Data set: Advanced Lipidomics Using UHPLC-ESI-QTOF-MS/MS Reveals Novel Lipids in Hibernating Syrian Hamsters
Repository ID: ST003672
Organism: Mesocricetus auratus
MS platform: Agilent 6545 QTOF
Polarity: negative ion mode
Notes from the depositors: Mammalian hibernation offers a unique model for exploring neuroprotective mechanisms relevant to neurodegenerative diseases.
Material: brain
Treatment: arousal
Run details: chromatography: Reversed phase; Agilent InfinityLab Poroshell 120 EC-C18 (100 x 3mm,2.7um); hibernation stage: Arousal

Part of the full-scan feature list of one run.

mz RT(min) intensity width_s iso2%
1006.008 8.35 1.3e3 17 -
847.556 8.35 1.2e3 8 -
934.589 8.35 7.6e2 8 -
347.010 8.35 2.4e3 60 -
887.567 8.35 2.1e3 6 -
116.972 8.35 1.1e3 14 -
305.022 8.36 2.1e3 59 -
223.019 8.36 1.9e3 27 -
427.017 8.36 8.9e2 20 -
352.998 8.37 8.6e2 16 -
848.548 8.37 7.9e2 11 -
172.830 8.37 7.4e2 11 -
143.991 8.38 9.9e2 17 -
804.574 8.39 5.5e3 10 16
228.938 8.39 1.4e3 12 -
170.832 8.39 9.5e2 11 -
789.526 8.40 8.3e2 9 -
439.321 8.40 7.3e2 18 -
715.972 8.40 1.7e3 87 -
823.529 8.40 1.3e3 9 -
968.582 8.40 7.1e2 6 -
180.939 8.42 8.3e2 52 -
878.602 8.43 3.9e3 8 23
913.579 8.43 1.4e3 8 28
904.527 8.43 1.3e3 8 -
509.375 8.43 1.1e3 11 -
860.591 8.45 2.6e3 9 24
822.526 8.45 2.2e3 10 -
115.920 8.45 1.6e3 59 -
792.552 8.45 1.4e3 7 -
855.513 8.45 1.2e3 8 -
482.428 8.45 1.1e3 28 -
132.922 8.45 1.0e3 47 -
768.554 8.47 1.3e3 11 -
176.948 8.47 1.0e3 37 -
830.518 8.48 2.9e3 8 -
622.271 8.48 2.0e3 8 -
540.267 8.48 1.3e3 9 -
868.506 8.48 9.2e2 10 -
992.520 8.49 3.6e3 9 -
854.510 8.49 2.4e3 8 -
600.288 8.49 1.4e3 9 -
950.510 8.49 1.1e3 8 -
764.294 8.49 1.1e3 8 -
913.497 8.49 7.4e2 9 -
842.590 8.50 5.0e3 11 21
831.496 8.50 1.4e3 9 -
704.273 8.50 1.3e3 8 -
804.471 8.50 9.7e2 9 49
1156.524 8.50 8.9e2 8 -
850.497 8.50 8.8e2 9 -
518.294 8.50 8.5e2 18 -
892.472 8.50 7.5e2 9 -
101.933 8.50 2.2e3 73 -
1074.523 8.50 2.1e3 9 23
1516.013 8.50 7.9e2 5 44
786.275 8.50 7.4e2 10 -
168.972 8.51 4.0e3 60 -
993.524 8.51 1.9e3 9 -
788.557 8.51 1.4e3 9 -
968.606 8.51 8.6e2 8 -
844.490 8.51 7.5e2 9 -
776.523 8.52 3.3e3 9 15
790.536 8.52 1.6e3 18 -
682.291 8.52 1.2e3 10 -
866.589 8.53 2.5e3 16 -
924.594 8.53 1.4e3 10 21
787.554 8.54 2.6e3 9 -
813.548 8.54 1.1e3 13 -
948.592 8.54 7.3e2 16 -
582.368 8.55 1.1e3 58 -
889.638 8.55 1.0e3 4 -
858.524 8.55 1.9e3 18 -
940.527 8.55 1.0e3 15 -
812.543 8.56 1.5e3 24 -
771.520 8.57 8.1e2 7 -
836.543 8.59 4.1e3 21 -
469.026 8.59 2.0e3 59 -
551.011 8.60 7.9e2 13 -
945.566 8.60 1.3e3 10 -
859.527 8.62 1.0e3 15 -
942.005 8.62 9.0e2 97 -
865.578 8.63 2.0e3 9 -
1027.570 8.63 9.6e2 7 -
213.185 8.63 8.2e2 12 -
776.579 8.64 9.0e2 14 -
101.966 8.65 1.7e3 73 -
890.601 8.67 5.1e3 8 29
1182.540 8.67 8.6e2 10 -
1019.539 8.69 1.5e3 11 -
838.550 8.69 1.3e3 12 -
889.580 8.69 1.2e3 11 -
468.281 8.70 4.1e3 33 -
856.534 8.70 2.8e3 11 -
648.286 8.70 1.4e3 12 -
672.496 8.70 1.2e3 11 -
396.316 8.70 8.3e2 14 -
857.513 8.70 1.3e3 12 -
708.307 8.70 1.0e3 11 -
730.288 8.70 9.9e2 11 -
626.304 8.70 9.8e2 8 -
976.525 8.70 7.9e2 13 -
880.525 8.71 2.0e3 10 19
482.298 8.71 1.0e3 65 -
1101.542 8.71 1.0e3 10 -
790.310 8.71 7.9e2 11 -
1018.536 8.72 2.6e3 11 -
566.283 8.72 1.4e3 9 -
443.259 8.72 1.1e3 61 -
894.522 8.72 9.1e2 10 -
870.508 8.72 8.6e2 16 -
962.527 8.72 8.0e2 10 -
788.586 8.73 2.9e3 7 18
768.579 8.73 9.9e2 9 -
830.488 8.73 8.7e2 11 -
825.586 8.74 1.0e3 10 -
870.643 8.74 1.0e3 7 -
1068.773 8.74 7.4e2 5 -
918.487 8.74 7.3e2 12 -
808.591 8.75 5.8e3 7 15
902.565 8.75 4.2e3 7 23
827.601 8.75 2.7e3 7 -
874.534 8.75 2.6e3 7 32
1516.117 8.75 1.1e3 6 50
862.515 8.75 8.2e2 8 -
826.548 8.75 7.9e2 10 -
884.606 8.75 4.8e3 9 -
1100.538 8.75 1.5e3 12 -
822.517 8.75 1.2e3 8 79
967.613 8.75 1.1e3 10 -
1020.774 8.75 9.4e2 6 -
989.594 8.75 9.1e2 10 -
787.587 8.75 8.7e2 9 -
816.550 8.75 7.5e2 8 -
102.974 8.75 7.3e2 30 -
824.585 8.76 2.3e3 9 -
813.569 8.76 1.9e3 9 -
681.530 8.76 1.0e3 42 -
1070.594 8.76 8.2e2 6 -
906.589 8.77 1.4e3 9 -
941.003 8.78 4.6e3 101 -
904.617 8.78 1.6e3 10 -
451.328 8.78 1.2e3 73 -
764.522 8.79 5.4e3 8 -
966.610 8.79 2.2e3 9 -
741.525 8.79 1.4e3 9 -
846.525 8.79 1.1e3 10 -
814.574 8.79 7.6e2 11 -
119.923 8.81 2.0e3 56 -
988.591 8.81 1.7e3 9 -
905.620 8.81 1.1e3 8 -
750.534 8.81 1.1e3 8 -
178.944 8.82 7.9e2 15 -
850.592 8.83 7.3e2 9 -
830.517 8.84 1.8e3 14 -
183.004 8.84 1.1e3 9 -
120.039 8.84 1.0e3 124 -
551.011 8.85 7.3e2 17 -
522.276 8.86 7.3e2 43 -
669.458 8.88 9.5e2 10 -
682.291 8.89 8.8e2 7 -
1132.525 8.89 7.5e2 7 -
540.267 8.90 9.8e2 8 -
618.429 8.90 1.4e3 6 -
820.775 8.90 1.3e3 7 -
704.273 8.90 1.0e3 6 -
807.497 8.90 9.5e2 8 -
617.434 8.90 8.0e2 8 -
1050.523 8.91 1.7e3 7 20
158.974 8.91 1.6e3 11 -
622.270 8.91 1.4e3 7 -
616.430 8.91 1.2e3 7 -
600.288 8.91 1.1e3 7 -
886.518 8.92 5.4e3 8 19
968.520 8.92 2.4e3 7 26
696.486 8.92 1.7e3 8 -
668.455 8.92 1.3e3 8 -
239.063 8.93 2.3e3 14 -
728.522 8.93 1.5e3 7 -
912.523 8.93 9.0e2 14 -
130.943 8.93 8.9e2 8 -
792.744 8.93 8.8e2 8 -
621.523 8.94 2.6e3 8 -
575.481 8.94 2.5e3 8 -
780.515 8.94 1.2e3 11 -
313.077 8.94 1.2e3 10 -
814.695 8.94 8.9e2 8 -
223.026 8.95 3.2e3 11 -
752.522 8.95 3.2e3 10 20
699.515 8.95 3.1e3 13 -
826.595 8.95 1.0e3 7 -
199.097 8.96 8.0e2 13 -
582.507 8.96 7.2e2 8 -
165.040 8.97 8.9e2 10 -
831.592 8.97 8.6e2 8 -
1057.602 8.97 7.9e2 6 -
848.582 8.98 8.8e2 7 -
848.541 8.98 7.7e2 11 -
1454.111 8.98 7.2e2 5 -
101.060 8.99 1.1e3 8 -
1036.507 8.99 7.3e2 8 -
1117.623 9.00 1.8e3 6 30
624.504 9.00 1.3e3 6 -
979.611 9.00 1.1e3 8 -
954.503 9.00 7.2e2 6 -
1035.620 9.00 4.4e3 7 21
893.597 9.00 2.7e3 7 -
811.593 9.00 1.6e3 7 -
726.506 9.00 1.6e3 7 -
975.600 9.00 1.3e3 7 -
895.606 9.00 7.5e2 7 -
815.606 9.01 4.1e3 7 16
897.608 9.01 1.7e3 7 -
890.598 9.01 1.2e3 7 -
847.569 9.01 9.0e2 8 -
827.565 9.01 7.9e2 8 62
775.547 9.02 5.6e3 9 -
790.539 9.02 4.1e3 10 -
765.567 9.02 2.0e3 7 -
814.607 9.02 1.4e3 8 -
495.441 9.02 9.7e2 37 -
747.521 9.03 1.7e3 9 -
894.600 9.03 1.2e3 7 -
813.568 9.03 9.0e2 11 -
247.978 9.03 7.3e2 8 -
774.542 9.04 4.6e3 9 -
766.539 9.04 3.3e3 10 -
1521.211 9.04 8.5e2 5 -
644.502 9.04 8.2e2 10 -
186.113 9.04 7.9e2 27 -
715.575 9.05 8.4e2 10 -
842.590 9.05 1.1e3 12 -
639.567 9.05 1.0e3 21 -
1523.172 9.06 1.6e3 6 45
1040.589 9.06 9.9e2 11 -
1605.175 9.07 7.8e2 6 -
1038.584 9.09 4.6e3 12 -
1121.589 9.09 9.9e2 11 -
1526.136 9.10 2.2e3 7 -
768.533 9.10 1.7e3 12 -
818.572 9.10 4.8e3 9 -
1608.139 9.10 1.1e3 7 48
877.554 9.10 1.1e3 7 -
850.534 9.10 1.1e3 14 -
796.553 9.10 8.8e2 6 -
981.572 9.10 7.9e2 3 -
729.468 9.11 1.9e3 12 -
896.559 9.11 1.7e3 14 -
833.532 9.11 9.6e2 4 -
838.559 9.12 5.5e3 14 -
978.563 9.12 9.0e2 13 -
876.584 9.13 5.3e3 12 -
890.555 9.13 1.1e3 10 -
172.956 9.13 7.8e2 15 -
817.572 9.14 1.2e3 11 -
1564.090 9.14 1.1e3 8 -
1482.087 9.15 2.1e3 9 53
833.452 9.15 1.9e3 13 -
860.541 9.15 1.7e3 20 -
471.334 9.15 1.5e3 194 -
870.613 9.15 9.2e2 10 -
770.529 9.15 8.6e2 13 -
811.471 9.15 8.4e2 13 -
833.513 9.15 1.4e3 8 -
1039.587 9.16 2.4e3 14 -
1120.586 9.16 1.4e3 14 -
566.283 9.16 1.0e3 9 -
718.538 9.16 8.2e2 10 -
913.537 9.17 3.6e3 10 -
869.610 9.17 2.4e3 15 -
769.602 9.17 1.4e3 10 -
154.947 9.17 1.0e3 10 -
512.352 9.18 1.3e3 99 -
648.285 9.18 1.0e3 9 -
915.456 9.18 9.8e2 14 -
804.575 9.18 9.5e2 8 -
806.487 9.18 8.0e2 9 -
223.022 9.18 7.3e2 10 -
856.528 9.19 2.5e3 13 -
760.526 9.19 1.6e3 11 -
287.993 9.19 1.1e3 6 -
687.544 9.19 1.0e3 9 -
828.619 9.19 9.0e2 9 -
861.544 9.19 8.3e2 16 -
626.304 9.19 7.8e2 10 -
768.598 9.20 3.4e3 7 -
938.531 9.20 1.1e3 13 -
831.591 9.20 1.0e3 6 -
877.552 9.20 9.6e2 23 -
833.533 9.20 8.5e2 4 -
868.607 9.20 4.4e3 15 -
396.392 9.20 2.8e3 26 -
888.622 9.20 2.8e3 7 -
994.536 9.20 2.4e3 11 27
846.507 9.20 8.3e2 11 -
866.570 9.20 7.6e2 6 -
1076.540 9.21 1.0e3 9 -
761.530 9.21 7.2e2 13 -
628.550 9.22 1.1e3 7 -
708.307 9.22 7.2e2 6 -
855.529 9.22 7.1e2 14 -
697.517 9.23 8.6e2 10 -
221.153 9.24 9.3e2 21 -
810.525 9.25 4.4e3 11 -
893.532 9.25 1.1e3 10 -
974.532 9.25 8.3e2 10 -
772.590 9.25 8.0e2 9 -
840.579 9.26 4.3e3 8 21
1138.613 9.26 7.3e2 6 -
811.605 9.27 1.5e3 8 -
1056.611 9.27 1.5e3 7 27
950.610 9.27 1.1e3 16 -
895.615 9.27 1.1e3 11 -
812.603 9.28 5.5e3 7 -
1508.102 9.28 8.0e2 7 54
806.528 9.28 7.4e2 8 -
974.609 9.30 3.9e3 8 -
673.500 9.32 8.0e2 4 -
846.791 9.33 1.1e3 8 -
840.710 9.34 1.2e3 10 -
590.512 9.34 8.4e2 9 -
647.538 9.35 3.3e3 11 -
581.393 9.35 1.6e3 47 -
582.525 9.35 1.4e3 10 -
646.552 9.35 8.7e2 9 -
608.524 9.36 2.2e3 8 21
843.588 9.36 1.8e3 16 -
740.522 9.36 9.1e2 9 -
854.726 9.36 8.5e2 11 -
601.497 9.37 3.0e3 11 -
841.714 9.37 7.7e2 10 -
523.330 9.38 7.4e2 56 -
690.507 9.39 1.3e3 9 -
796.546 9.39 1.2e3 15 -
904.574 9.39 7.9e2 15 -
858.548 9.40 1.5e3 17 -
798.581 9.40 8.7e2 12 -
621.472 9.40 4.9e3 22 -
984.602 9.40 2.9e3 17 -
1660.169 9.40 2.8e3 10 51
774.543 9.41 5.1e3 11 18
744.553 9.42 1.7e3 14 -
822.570 9.42 1.7e3 15 -
794.547 9.43 2.8e3 18 -
822.598 9.43 1.7e3 12 -
876.545 9.43 1.5e3 27 -
859.551 9.43 7.3e2 18 -
773.530 9.43 7.3e2 7 -
755.483 9.44 2.6e3 18 16
903.570 9.44 1.5e3 4 -
922.575 9.45 1.9e3 19 -
916.569 9.45 1.3e3 16 -
1064.599 9.45 5.5e3 19 -
985.600 9.45 8.0e2 18 -
998.573 9.45 7.9e2 20 -
745.557 9.46 9.1e2 13 -
882.546 9.48 1.0e3 17 -
725.531 9.49 3.9e3 13 -
751.546 9.49 1.7e3 10 -
837.486 9.49 1.1e3 18 -
1146.602 9.50 2.0e3 19 -
848.540 9.50 1.5e3 10 -
878.545 9.50 8.0e2 19 -
1066.605 9.50 1.2e3 18 -
1004.577 9.50 1.0e3 19 -
918.619 9.50 1.0e3 13 -
925.591 9.50 9.0e2 18 -
859.468 9.51 1.9e3 19 21
941.471 9.52 1.1e3 9 -
1147.605 9.53 1.2e3 19 -
723.522 9.54 1.4e3 14 -
903.570 9.54 1.1e3 2 -
814.559 9.56 3.2e3 38 -
760.527 9.57 3.1e3 10 26
806.530 9.57 1.0e3 11 -
1550.115 9.58 1.4e3 7 -
815.563 9.59 1.7e3 34 -
899.539 9.60 1.8e3 11 -
888.521 9.60 1.4e3 11 -
1118.549 9.61 2.0e3 11 -
408.283 9.61 1.4e3 61 -
1582.082 9.61 1.4e3 7 -
1604.065 9.61 1.4e3 7 -
644.314 9.61 1.3e3 11 -
994.536 9.61 8.2e2 14 -
875.525 9.62 2.1e3 11 -
894.524 9.62 1.3e3 12 -
970.532 9.62 1.0e3 10 -
411.276 9.62 8.7e2 45 -
1036.547 9.63 4.1e3 11 -
744.598 9.63 3.0e3 10 -
469.300 9.63 2.2e3 87 -
666.296 9.63 1.7e3 10 -
912.532 9.63 1.1e3 12 -
584.293 9.63 1.1e3 12 -
898.536 9.64 3.0e3 11 -
848.497 9.64 1.3e3 10 41
897.538 9.64 1.1e3 10 -
900.544 9.64 8.5e2 6 -
748.299 9.64 7.3e2 13 -
